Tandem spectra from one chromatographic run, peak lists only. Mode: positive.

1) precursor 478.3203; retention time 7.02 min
131.0692,0.15
132.0907,0.15
138.9748,0.13
181.0220,0.16
184.0729,0.14
198.9664,0.16
264.2785,0.15
329.1743,0.15
339.2879,0.30
410.2286,0.14
431.7659,0.14
432.3072,0.14
434.2519,0.19
478.3208,1.00

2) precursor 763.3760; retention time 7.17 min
104.1088,0.04
184.0734,0.68
204.0836,0.03
254.0291,0.04
313.2821,0.04
321.1401,0.04
365.1351,0.07
421.2328,1.00
421.3584,0.05
422.2372,0.16
423.2408,0.05
435.2089,0.04
482.3209,0.04
625.5292,0.04

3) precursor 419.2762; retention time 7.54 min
119.0855,0.12
142.0622,0.12
171.1109,0.10
192.0846,0.14
201.1201,0.11
241.0608,0.09
258.2287,0.12
263.1971,0.12
294.3224,0.12
312.1436,0.10
333.1712,0.10
341.2092,0.13
400.2969,0.10
419.2760,1.00

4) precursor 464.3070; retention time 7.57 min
83.0786,0.18
109.0420,0.18
140.0667,0.17
199.0984,0.19
213.1199,0.16
252.1448,0.16
294.3149,0.61
312.3280,0.26
337.1691,0.27
354.2415,0.17
384.2896,0.16
445.2987,0.18
448.3401,0.37
464.3097,1.00

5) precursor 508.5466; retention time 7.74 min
104.1073,0.10
124.0760,0.10
143.0536,0.09
181.0300,0.09
184.0736,0.10
190.9621,0.10
226.2557,0.09
256.2625,0.21
284.2959,0.13
285.2974,0.10
360.3356,0.09
367.3120,0.09
429.2047,0.09
508.5425,1.00

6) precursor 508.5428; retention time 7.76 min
69.9687,0.06
71.9833,0.06
98.9813,0.07
104.1077,0.12
111.0458,0.06
131.0304,0.08
140.0685,0.06
181.0915,0.06
184.0776,0.10
213.0993,0.07
216.1104,0.07
230.1443,0.06
256.2593,0.07
508.5440,1.00

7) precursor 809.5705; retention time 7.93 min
147.0807,0.08
177.1093,0.07
184.0731,1.00
185.0739,0.13
188.0998,0.07
264.2658,0.08
311.2909,0.10
397.6923,0.08
464.3362,0.07
551.5046,0.14
650.4310,0.08
690.4683,0.12
805.6876,0.07
809.5818,0.17

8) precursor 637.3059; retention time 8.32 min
82.9537,0.16
163.1097,0.21
337.0231,0.28
337.2774,0.20
349.2797,0.15
372.0901,0.14
373.2721,0.14
393.0846,0.31
525.1815,0.52
527.1800,0.15
581.2458,1.00
582.2479,0.31
583.2453,0.21
637.3021,0.53

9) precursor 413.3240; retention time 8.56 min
95.0847,0.11
137.1311,0.11
151.1528,0.11
181.1235,0.11
184.0736,0.20
190.1225,0.12
193.1633,0.13
208.2007,0.11
252.2709,0.14
298.2778,0.12
334.3010,0.11
389.2698,0.11
394.4442,0.12
413.3257,1.00

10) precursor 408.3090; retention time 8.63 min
109.0689,0.17
110.0990,0.18
121.1049,0.15
125.0005,0.29
147.1217,0.17
153.0685,0.13
165.1647,0.15
166.0447,0.14
184.0719,1.00
184.0941,0.22
185.0750,0.25
250.1764,0.31
264.2668,0.55
296.9542,0.15

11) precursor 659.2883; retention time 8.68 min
119.0878,0.08
126.0793,0.09
264.2680,0.18
280.2618,0.15
315.2634,0.09
375.2823,0.09
379.2448,0.09
502.4948,0.20
515.3624,0.09
520.5106,0.24
523.6080,0.08
582.2415,0.13
640.3083,0.15
659.2846,1.00

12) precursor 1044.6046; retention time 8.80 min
220.1684,0.17
221.1746,1.00
222.1790,0.14
250.1778,0.51
251.1732,0.18
266.1719,0.29
362.3094,0.17
405.2934,0.17
406.2918,0.14
407.3455,0.23
408.3088,0.83
409.3189,0.36
637.3215,0.15
659.2927,0.30

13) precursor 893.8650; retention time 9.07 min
211.1826,0.02
221.1781,0.02
250.1798,0.03
505.3296,0.04
507.2776,0.02
507.4255,0.02
508.4531,0.03
508.5453,1.00
509.5477,0.34
510.5580,0.17
511.5634,0.10
512.5628,0.03
522.5970,0.02
634.5955,0.03

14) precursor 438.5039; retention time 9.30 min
84.0799,0.13
91.0520,0.12
93.0643,0.12
109.1021,0.12
155.0793,0.14
161.1332,0.15
174.1509,0.14
184.0757,0.12
201.1792,0.15
214.2513,0.18
303.0895,0.12
393.3316,0.19
417.3980,0.12
438.5032,1.00

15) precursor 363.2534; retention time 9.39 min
93.0673,0.09
107.0830,0.10
108.0830,0.08
119.0834,0.09
121.0284,0.08
149.0244,1.00
151.1879,0.11
157.1024,0.09
162.1386,0.11
215.1618,0.11
220.1678,0.11
251.1293,0.12
329.2466,0.10
361.3488,0.18

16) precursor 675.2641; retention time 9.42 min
124.0828,0.15
144.0708,0.18
159.1196,0.16
181.1398,0.17
265.1940,0.18
307.2568,0.16
363.3022,0.15
399.2858,0.17
407.1424,0.37
535.4039,0.17
543.1451,0.19
654.2844,0.17
655.2894,0.16
675.2646,1.00

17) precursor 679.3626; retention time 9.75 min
215.1418,0.21
271.2010,0.33
279.1120,0.52
335.1769,0.44
453.1186,0.20
509.1838,1.00
510.1879,0.25
511.1816,0.22
565.2495,0.79
566.2526,0.35
621.3107,0.27
622.3086,0.22
643.2860,0.21
677.5228,0.27

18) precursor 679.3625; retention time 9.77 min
215.1414,0.24
223.0535,0.28
271.2051,0.49
279.1131,0.48
335.1768,0.51
336.1784,0.18
453.1213,0.31
509.1853,1.00
510.1886,0.30
565.2461,0.47
566.2535,0.23
621.3086,0.78
622.3141,0.29
643.2945,0.36

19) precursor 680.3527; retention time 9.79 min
215.1434,0.13
223.0523,0.11
271.2037,0.15
279.1162,0.26
335.1771,0.26
453.1219,0.16
509.1841,0.58
510.1881,0.20
565.2475,0.42
566.2532,0.08
621.3085,0.43
622.3094,0.15
643.2905,1.00
644.2960,0.09

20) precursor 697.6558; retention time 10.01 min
130.0677,0.06
147.0710,0.04
212.2038,0.05
252.2804,0.05
264.2662,0.07
312.3297,0.06
325.4057,0.05
348.7816,0.05
357.3145,0.06
359.0333,0.05
360.3246,1.00
361.3251,0.29
694.6176,0.12
695.6432,0.06

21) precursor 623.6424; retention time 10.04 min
104.0765,0.13
131.0738,0.12
133.0864,0.16
207.1294,0.14
240.2251,0.19
252.8491,0.12
264.2681,0.52
284.2945,0.18
286.3095,1.00
287.2371,0.15
287.3165,0.24
338.3386,0.35
339.3443,0.14
621.4616,0.13

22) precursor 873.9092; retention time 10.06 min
97.1016,0.09
184.0726,0.35
426.3885,0.13
482.5247,0.13
494.5693,0.09
523.5936,0.10
536.5786,1.00
537.5754,0.19
538.4205,0.10
538.5858,0.14
575.5001,0.16
601.5140,0.13
712.6819,0.18
773.6064,0.09

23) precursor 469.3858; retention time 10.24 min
110.1071,0.09
121.0995,0.14
124.0848,0.12
172.1160,0.15
187.1492,0.09
226.2485,0.14
244.2623,0.13
254.2430,0.19
255.2904,0.10
407.3907,0.11
466.3655,0.11
466.5348,0.25
467.5378,0.17
469.3838,1.00

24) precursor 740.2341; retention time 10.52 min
146.9793,0.18
184.0746,0.24
451.1013,0.14
601.5154,0.79
602.5256,0.37
603.5408,0.17
680.5065,0.14
696.4538,0.14
699.2075,0.83
700.2131,0.42
701.2071,1.00
702.2018,0.15
737.7889,0.14
738.6590,0.13

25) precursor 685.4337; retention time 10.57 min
125.0763,0.10
135.0840,0.10
167.0909,0.09
184.0725,0.13
185.1177,0.09
197.0750,0.10
264.2707,0.09
286.3049,0.11
289.1101,0.10
377.1826,0.09
524.3428,0.10
682.7214,0.10
683.5991,0.09
685.4333,1.00

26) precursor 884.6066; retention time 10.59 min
184.0724,0.21
221.1037,0.13
233.2426,0.14
241.1038,0.16
283.0175,0.13
283.9928,0.18
305.9785,0.29
460.2328,0.14
578.6458,0.14
632.4192,0.13
683.6766,0.14
882.4811,0.20
882.5649,0.14
884.6086,1.00

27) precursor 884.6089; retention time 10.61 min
124.0895,0.12
184.0748,0.33
217.1053,0.12
218.1236,0.13
227.2006,0.22
283.9955,0.13
302.9169,0.13
305.9809,0.17
377.2303,0.18
396.1717,0.12
522.5922,0.18
631.5210,0.14
869.7600,0.15
884.6040,1.00

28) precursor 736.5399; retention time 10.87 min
184.0724,1.00
224.1969,0.07
281.0621,0.09
496.3692,0.06
551.3287,0.16
552.3276,0.17
607.3906,0.21
608.3902,0.14
663.4523,0.11
664.4548,0.13
695.4641,0.08
733.5627,0.06
734.5676,0.07
734.6572,0.07

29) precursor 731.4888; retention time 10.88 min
184.0732,0.54
338.2773,0.05
339.2852,0.04
368.3903,0.04
551.3223,0.05
589.5449,0.04
591.5237,0.05
607.3881,0.08
685.4344,0.15
686.4387,1.00
687.4402,0.94
688.4476,0.27
688.5141,0.04
689.4476,0.04

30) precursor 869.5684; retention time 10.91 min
149.0764,0.06
150.0700,0.13
165.1154,0.12
184.0724,0.12
204.0835,0.05
205.1053,0.05
206.1248,0.06
207.1241,1.00
208.1236,0.21
209.1049,0.12
209.1467,0.07
210.1093,0.05
211.1729,0.05
247.1350,0.04

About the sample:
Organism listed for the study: Pseudomonas aeruginosa group
MS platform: maXis
This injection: material: sputum culture in artificial CF medium; setting: pH 5.5; health: cystic fibrosis
Project: WinCF pH Experiments
